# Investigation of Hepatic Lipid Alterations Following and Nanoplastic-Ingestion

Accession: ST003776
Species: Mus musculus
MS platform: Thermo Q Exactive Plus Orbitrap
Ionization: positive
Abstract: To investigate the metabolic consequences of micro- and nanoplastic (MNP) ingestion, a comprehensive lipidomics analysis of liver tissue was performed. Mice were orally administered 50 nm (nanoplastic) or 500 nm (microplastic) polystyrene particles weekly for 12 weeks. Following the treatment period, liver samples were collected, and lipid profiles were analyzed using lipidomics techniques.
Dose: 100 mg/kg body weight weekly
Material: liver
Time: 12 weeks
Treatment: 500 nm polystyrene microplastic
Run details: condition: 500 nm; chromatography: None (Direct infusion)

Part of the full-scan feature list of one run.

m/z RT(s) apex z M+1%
388.196 662 1.3e5 - -
427.378 662 5.3e4 - -
430.389 662 4.9e4 - -
407.215 662 4.6e4 - -
386.202 663 6.4e4 - -
403.136 663 5.8e4 - -
428.373 663 4.5e4 - -
383.123 663 8.7e4 - -
380.337 663 6.8e4 - -
381.079 663 3.6e4 - -
426.466 663 3.6e4 - -
402.321 663 3.1e4 - -
388.341 664 7.9e4 - -
384.772 664 6.9e4 - -
416.336 664 2.9e4 - -
382.280 664 2.2e4 - -
415.036 664 8.7e4 - -
396.222 664 3.7e4 - -
398.326 664 3.1e4 - -
418.316 664 2.9e4 - -
385.345 664 1.9e4 - -
401.260 665 3.6e4 - -
427.236 665 3.2e4 - -
395.214 665 3.2e4 - -
429.233 665 3.1e4 - -
417.254 665 2.1e4 - -
381.153 665 2.0e4 - -
391.136 665 4.7e4 - -
386.399 665 2.2e4 - -
408.310 665 2.0e4 - -
426.321 666 7.8e4 - -
416.266 666 4.6e4 - -
388.332 666 3.2e4 - -
424.217 667 5.5e4 - -
389.158 667 3.1e4 - -
419.234 667 2.5e4 - -
394.352 667 4.8e4 - -
428.212 668 5.5e4 - -
401.257 668 3.4e4 - -
382.440 669 3.3e4 - -
403.273 669 3.1e4 - -
429.190 669 2.0e4 - -
398.203 670 8.2e4 - -
